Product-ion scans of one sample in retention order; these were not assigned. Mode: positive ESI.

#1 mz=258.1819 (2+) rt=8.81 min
# m/z	Rel. Int.
70.066	999
72.081	127
84.082	168
89.108	670
98.097	91
100.040	41
117.070	101
170.081	524
172.097	40
201.124	222
215.139	468
258.181	549

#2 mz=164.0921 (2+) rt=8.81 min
# m/z	Rel. Int.
56.050	182
58.066	78
70.066	93
74.061	90
82.015	73
82.066	172
86.061	79
100.025	285
100.076	848
118.035	123
118.087	999
128.071	181
146.081	752
164.092	943

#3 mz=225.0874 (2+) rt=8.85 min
# m/z	Rel. Int.
69.034	65
84.045	80
85.029	167
87.045	79
93.055	102
96.045	160
130.050	999
155.604	191
180.077	57
225.086	137

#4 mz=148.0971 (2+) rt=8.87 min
# m/z	Rel. Int.
74.024	298
84.081	433
102.056	47
102.092	990
130.087	144
148.097	999

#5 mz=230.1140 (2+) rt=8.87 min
# m/z	Rel. Int.
70.066	243
71.050	13
107.879	15
115.087	15
122.061	54
153.491	19
159.076	18
166.087	36
182.082	21
184.108	280
196.062	16
212.091	28
213.086	15
230.115	999

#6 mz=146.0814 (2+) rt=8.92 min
# m/z	Rel. Int.
82.066	489
100.076	981
128.071	52
146.081	999

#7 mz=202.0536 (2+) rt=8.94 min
# m/z	Rel. Int.
79.019	135
97.029	84
125.024	999
142.086	56
185.027	165
185.055	91
202.053	64

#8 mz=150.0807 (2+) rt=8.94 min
# m/z	Rel. Int.
56.050	135
61.012	69
81.034	321
94.042	106
95.050	723
97.029	159
104.053	147
120.045	150
121.779	43
125.006	999
127.552	53
133.032	156
154.412	41
160.054	50

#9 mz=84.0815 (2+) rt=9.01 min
# m/z	Rel. Int.
55.055	15
56.050	154
70.606	12
70.696	10
70.700	8
73.589	10
76.742	8
76.754	11
76.760	9
76.797	8
76.833	8
80.114	8
80.127	11
84.081	999

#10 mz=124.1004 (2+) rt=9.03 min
# m/z	Rel. Int.
59.069	166
77.092	999

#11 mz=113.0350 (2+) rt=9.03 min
# m/z	Rel. Int.
68.014	26
95.025	359
113.035	999

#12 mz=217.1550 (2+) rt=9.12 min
# m/z	Rel. Int.
70.066	215
71.050	49
84.082	999
95.050	56
129.103	792
130.087	248
147.113	320
154.123	144
172.060	52
181.134	80
199.144	76
200.128	67
217.155	866

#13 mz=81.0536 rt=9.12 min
# m/z	Rel. Int.
53.039	8
54.043	20
81.054	999

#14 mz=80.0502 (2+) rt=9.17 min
# m/z	Rel. Int.
53.039	17
80.050	999

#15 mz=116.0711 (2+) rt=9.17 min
# m/z	Rel. Int.
70.066	999
116.071	285

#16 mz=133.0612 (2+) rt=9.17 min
# m/z	Rel. Int.
69.034	137
72.045	371
72.082	891
73.040	119
77.939	93
80.118	144
80.134	100
87.045	164
90.056	999
96.224	109
107.876	135
115.050	947
121.780	89
144.871	93

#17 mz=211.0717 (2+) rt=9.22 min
# m/z	Rel. Int.
72.045	560
96.045	957
122.061	124
165.066	42
167.082	343
193.061	160
194.045	232
211.072	999

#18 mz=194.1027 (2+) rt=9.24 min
# m/z	Rel. Int.
56.050	66
68.050	39
70.066	45
72.082	42
74.061	44
82.066	24
86.061	133
100.076	41
112.076	24
130.087	177
148.097	490
158.081	149
176.092	396
194.102	999

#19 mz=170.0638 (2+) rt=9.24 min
# m/z	Rel. Int.
61.011	64
81.034	100
88.022	187
95.050	999
110.061	363
125.006	248
127.021	77
170.064	606

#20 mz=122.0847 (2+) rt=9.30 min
# m/z	Rel. Int.
75.076	999
122.085	305

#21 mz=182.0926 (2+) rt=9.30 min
# m/z	Rel. Int.
68.050	64
82.066	43
95.061	259
109.076	504
119.060	27
136.087	270
138.103	59
182.093	999

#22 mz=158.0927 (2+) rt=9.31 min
# m/z	Rel. Int.
70.066	293
85.077	18
95.061	14
112.087	229
141.066	23
158.093	999

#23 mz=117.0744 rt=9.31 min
# m/z	Rel. Int.
70.066	276
71.069	999
117.075	353

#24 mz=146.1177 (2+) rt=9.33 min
# m/z	Rel. Int.
55.055	49
82.066	500
100.076	999
101.060	57
146.117	163

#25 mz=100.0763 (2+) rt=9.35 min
# m/z	Rel. Int.
55.055	13
56.050	112
72.082	14
82.066	77
87.439	5
100.076	999

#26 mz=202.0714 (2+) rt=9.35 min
# m/z	Rel. Int.
56.050	44
73.029	21
82.066	18
86.097	13
102.056	86
125.024	97
128.071	188
142.050	12
156.066	215
185.027	20
185.056	49
202.071	999

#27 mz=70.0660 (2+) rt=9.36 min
# m/z	Rel. Int.
68.050	17
70.066	999

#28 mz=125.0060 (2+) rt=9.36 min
# m/z	Rel. Int.
53.039	95
79.055	81
81.034	999
125.006	266

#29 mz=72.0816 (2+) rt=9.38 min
# m/z	Rel. Int.
55.055	130
57.058	29
72.082	999

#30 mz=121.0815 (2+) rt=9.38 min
# m/z	Rel. Int.
74.073	999
74.079	297
75.076	100
121.081	330

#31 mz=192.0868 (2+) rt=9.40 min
# m/z	Rel. Int.
56.050	131
82.066	97
98.078	75
100.076	311
102.056	143
128.071	147
130.067	54
145.100	166
146.081	999
156.063	43
174.074	313
192.087	289

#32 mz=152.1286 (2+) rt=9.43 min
# m/z	Rel. Int.
59.050	999
73.065	130
89.060	63
117.091	145
134.060	160
135.102	93

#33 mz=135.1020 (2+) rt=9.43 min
# m/z	Rel. Int.
59.050	289
73.066	999
76.192	205
77.941	195
79.537	275
79.542	258
79.661	238
83.108	216
83.113	201
86.960	219
90.967	223
91.022	259
95.404	200
100.117	261

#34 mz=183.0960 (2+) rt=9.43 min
# m/z	Rel. Int.
58.928	18
68.050	40
69.054	18
92.058	53
95.061	99
96.064	142
109.077	138
110.080	367
122.097	20
136.087	40
137.080	92
137.091	200
166.058	102
183.096	999

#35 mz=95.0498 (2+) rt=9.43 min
# m/z	Rel. Int.
65.039	27
67.055	100
70.695	15
76.044	16
79.286	14
79.293	13
79.313	19
82.767	16
82.859	13
82.875	16
86.363	14
86.572	19
86.611	14
95.050	999

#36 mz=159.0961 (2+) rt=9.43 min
# m/z	Rel. Int.
70.066	136
71.069	197
72.081	56
112.087	46
113.017	8
113.084	26
113.091	194
118.086	19
142.070	10
159.096	999

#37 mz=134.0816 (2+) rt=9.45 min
# m/z	Rel. Int.
56.051	50
70.066	330
88.076	94
98.060	216
99.045	49
116.071	999
134.081	364

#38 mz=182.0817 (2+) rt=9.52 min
# m/z	Rel. Int.
68.050	126
82.066	89
91.055	431
95.050	188
95.061	504
109.076	999
119.050	205
119.061	44
123.044	236
136.076	879
136.087	424
138.103	108
147.044	126
165.055	669

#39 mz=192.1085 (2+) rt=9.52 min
# m/z	Rel. Int.
56.050	130
82.066	148
98.078	201
100.076	372
101.070	77
102.056	158
127.076	90
128.071	194
130.068	103
145.100	405
146.081	999
156.065	50
174.076	364
192.108	68

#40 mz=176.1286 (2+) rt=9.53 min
# m/z	Rel. Int.
57.071	21
67.055	56
76.652	15
80.022	17
85.066	97
98.061	41
102.056	19
112.076	17
114.055	41
130.087	19
130.123	268
140.071	17
158.081	116
176.128	999

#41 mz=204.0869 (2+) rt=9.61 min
# m/z	Rel. Int.
81.034	123
84.045	239
96.045	271
98.061	266
112.076	262
126.055	400
138.055	999
140.071	798
144.066	846
158.081	688
168.066	293
170.045	164
186.076	978
204.087	993

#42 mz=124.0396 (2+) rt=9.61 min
# m/z	Rel. Int.
53.039	7
59.069	7
75.076	32
76.553	7
77.092	74
78.035	42
79.910	7
79.916	16
79.963	6
80.050	145
87.344	6
96.045	84
124.040	999
132.006	7

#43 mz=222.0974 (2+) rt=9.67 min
# m/z	Rel. Int.
70.066	73
81.034	142
96.045	117
98.061	166
126.056	101
138.055	214
140.071	75
144.066	453
158.081	157
168.066	99
176.092	117
186.076	537
204.087	999
222.098	165

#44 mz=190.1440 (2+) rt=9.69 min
# m/z	Rel. Int.
57.071	17
58.066	8
60.082	90
67.055	53
71.050	11
85.066	66
95.050	7
98.061	9
127.095	15
130.087	9
144.138	46
172.097	9
190.144	999

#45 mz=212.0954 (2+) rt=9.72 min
# m/z	Rel. Int.
58.066	49
59.050	9
70.066	6
72.082	42
88.076	14
90.092	28
123.011	31
168.069	10
194.045	7
212.095	999

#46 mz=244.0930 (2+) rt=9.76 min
# m/z	Rel. Int.
70.066	198
84.045	469
97.040	58
139.050	167
147.076	75
167.046	83
181.061	79
198.125	50
209.056	999
226.083	164
227.066	631

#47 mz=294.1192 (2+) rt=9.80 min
# m/z	Rel. Int.
60.045	121
68.050	64
69.034	95
80.050	44
81.034	90
144.102	55
153.055	78
181.049	53
188.092	74
230.103	75
234.097	85
252.108	171
276.108	425
294.118	999

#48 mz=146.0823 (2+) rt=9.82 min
# m/z	Rel. Int.
60.082	537
87.045	999

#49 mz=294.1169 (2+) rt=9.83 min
# m/z	Rel. Int.
60.045	136
68.050	56
69.034	76
81.034	73
84.045	33
144.102	37
153.055	66
181.049	56
188.092	78
230.103	60
234.098	100
252.108	179
276.108	434
294.118	999

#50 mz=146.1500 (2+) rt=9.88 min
# m/z	Rel. Int.
60.082	557
87.045	999

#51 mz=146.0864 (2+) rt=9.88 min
# m/z	Rel. Int.
60.082	548
87.045	999

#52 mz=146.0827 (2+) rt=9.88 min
# m/z	Rel. Int.
60.082	519
87.045	999

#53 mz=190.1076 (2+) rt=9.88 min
# m/z	Rel. Int.
57.071	96
58.066	112
60.082	568
67.055	235
71.050	118
85.029	167
85.065	357
101.060	75
126.092	110
131.034	71
144.102	73
144.113	82
144.138	229
190.106	999

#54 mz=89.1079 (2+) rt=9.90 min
# m/z	Rel. Int.
72.082	999

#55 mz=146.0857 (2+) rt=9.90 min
# m/z	Rel. Int.
60.082	531
87.045	999

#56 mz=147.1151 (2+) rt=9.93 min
# m/z	Rel. Int.
60.082	546
61.085	378
87.045	816
88.048	999

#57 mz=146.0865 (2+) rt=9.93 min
# m/z	Rel. Int.
60.082	527
87.045	999

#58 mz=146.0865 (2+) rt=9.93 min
# m/z	Rel. Int.
60.082	528
87.045	999

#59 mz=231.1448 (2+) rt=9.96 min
# m/z	Rel. Int.
60.057	24
70.066	270
71.050	27
72.082	31
112.087	41
113.071	33
115.087	48
116.071	49
158.093	63
171.113	69
172.097	122
175.119	55
214.119	139
231.145	999

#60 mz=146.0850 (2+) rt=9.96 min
# m/z	Rel. Int.
60.082	543
87.045	999

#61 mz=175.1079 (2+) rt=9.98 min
# m/z	Rel. Int.
70.066	999
112.076	955
116.071	125
129.074	81
129.103	104
175.108	292

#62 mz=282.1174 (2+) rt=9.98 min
# m/z	Rel. Int.
56.050	65
58.066	57
86.061	179
88.040	88
132.066	999
150.078	68
246.097	82
264.108	165
282.119	303

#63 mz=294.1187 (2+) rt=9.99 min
# m/z	Rel. Int.
60.045	114
68.050	44
69.034	50
81.034	65
85.029	44
153.055	63
181.050	57
188.092	49
230.102	67
234.097	61
248.114	53
252.108	120
276.108	388
294.118	999

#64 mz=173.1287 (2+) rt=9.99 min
# m/z	Rel. Int.
58.066	38
70.066	49
74.024	53
84.082	250
96.081	15
112.113	140
116.071	56
128.107	18
156.102	93
173.129	999

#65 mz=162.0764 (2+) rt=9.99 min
# m/z	Rel. Int.
55.055	94
57.034	92
58.066	77
60.082	999
70.066	154
85.029	525
98.061	804
102.055	105
102.092	438
103.040	827
103.064	99
116.071	512
144.066	313
162.078	489

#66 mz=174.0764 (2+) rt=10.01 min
# m/z	Rel. Int.
55.055	118
82.066	259
128.071	999
174.076	247

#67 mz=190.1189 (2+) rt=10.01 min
# m/z	Rel. Int.
55.055	258
57.046	88
59.050	57
70.066	66
71.050	222
90.056	186
98.097	186
101.060	409
126.092	659
134.081	206
144.102	404
144.114	284
154.086	81
190.119	999

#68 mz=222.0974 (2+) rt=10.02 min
# m/z	Rel. Int.
69.035	110
81.034	213
84.045	88
96.045	121
98.061	70
126.055	259
138.055	287
144.066	310
158.081	152
168.066	188
176.092	538
186.076	481
204.087	999
222.098	660

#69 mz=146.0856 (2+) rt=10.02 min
# m/z	Rel. Int.
60.082	537
87.045	999

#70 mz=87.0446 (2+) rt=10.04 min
# m/z	Rel. Int.
70.688	25
70.955	25
70.966	27
73.941	31
73.946	34
73.961	26
77.132	23
77.932	24
80.525	30
84.128	24
84.143	25
87.045	999
92.139	25
96.215	37

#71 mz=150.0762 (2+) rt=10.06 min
# m/z	Rel. Int.
60.045	74
72.045	796
94.042	76
114.055	155
125.006	86
132.066	999
150.076	577

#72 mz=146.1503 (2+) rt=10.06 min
# m/z	Rel. Int.
60.082	549
87.045	999

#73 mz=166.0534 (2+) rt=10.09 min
# m/z	Rel. Int.
56.050	280
74.024	999
75.027	245
102.056	175
120.081	74
149.027	171
166.053	262

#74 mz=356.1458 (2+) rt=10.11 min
# m/z	Rel. Int.
56.050	42
70.066	999
84.045	507
102.055	219
116.071	333
130.050	86
148.061	734
181.097	492
209.092	540
338.135	90
356.145	289

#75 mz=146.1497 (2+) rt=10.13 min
# m/z	Rel. Int.
60.082	537
87.045	999

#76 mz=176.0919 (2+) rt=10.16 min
# m/z	Rel. Int.
70.066	56
84.081	82
94.066	40
96.045	37
98.061	69
112.040	54
112.076	51
113.079	60
122.061	37
123.044	34
130.087	113
140.071	87
158.081	289
176.092	999

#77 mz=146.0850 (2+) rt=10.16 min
# m/z	Rel. Int.
60.082	547
87.045	999

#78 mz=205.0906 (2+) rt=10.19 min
# m/z	Rel. Int.
56.050	24
57.034	26
70.066	66
71.069	52
84.045	30
103.040	40
104.043	32
114.055	64
115.059	90
130.051	31
131.054	49
158.082	40
159.085	269
205.090	999

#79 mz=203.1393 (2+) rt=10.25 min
# m/z	Rel. Int.
57.034	45
70.066	43
84.081	999
129.102	740
130.086	192
140.107	93
147.113	227
167.118	97
185.129	100
186.113	82
203.139	615

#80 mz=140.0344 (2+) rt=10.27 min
# m/z	Rel. Int.
94.029	37
112.040	722
140.034	999

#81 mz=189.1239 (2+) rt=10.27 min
# m/z	Rel. Int.
69.058	62
70.066	511
83.074	92
115.087	209
116.071	166
126.092	999
143.118	63
171.113	296
172.097	562
189.124	223

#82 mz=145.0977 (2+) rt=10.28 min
# m/z	Rel. Int.
56.050	403
100.076	999
145.097	572

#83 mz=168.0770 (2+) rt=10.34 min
# m/z	Rel. Int.
95.061	999
124.087	78
168.077	914

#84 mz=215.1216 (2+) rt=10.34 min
# m/z	Rel. Int.
81.034	409
95.050	999
110.060	43
125.006	597
127.022	42
153.037	100
170.064	826
215.122	72

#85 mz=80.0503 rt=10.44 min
# m/z	Rel. Int.
53.039	19
80.050	999

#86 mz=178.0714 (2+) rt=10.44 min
# m/z	Rel. Int.
58.066	183
86.061	144
88.040	96
132.066	999
160.061	50
178.071	148

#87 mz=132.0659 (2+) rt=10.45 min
# m/z	Rel. Int.
55.019	132
58.066	152
68.050	76
69.071	57
72.045	283
82.661	50
86.061	999
86.097	393
86.512	51
90.530	52
96.235	58
107.888	50
114.055	690
132.066	258

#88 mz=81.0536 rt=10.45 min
# m/z	Rel. Int.
53.039	15
54.043	9
77.946	7
81.054	999

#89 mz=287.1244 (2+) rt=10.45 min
# m/z	Rel. Int.
70.066	50
88.040	149
112.076	49
114.055	49
130.050	46
186.076	943
197.092	45
287.124	999

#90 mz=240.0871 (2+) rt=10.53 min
# m/z	Rel. Int.
55.055	121
101.060	191
112.040	261
140.034	999
240.086	163

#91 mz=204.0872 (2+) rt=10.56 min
# m/z	Rel. Int.
68.050	72
70.066	116
84.045	200
84.081	96
85.085	147
102.055	72
103.040	36
114.055	163
130.051	193
130.087	37
131.090	106
148.061	74
158.081	425
204.087	999

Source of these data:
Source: Homo sapiens
MS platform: Thermo Q Exactive HF hybrid Orbitrap
Material: feces
Time: infancy
Clinical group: not peanut allergic (tolerant)
Run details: allergic infant: Tolerant infant; chromatography: HILIC; SeQuant ZIC-pHILIC (150 x 2.1 mm,5um)
Project: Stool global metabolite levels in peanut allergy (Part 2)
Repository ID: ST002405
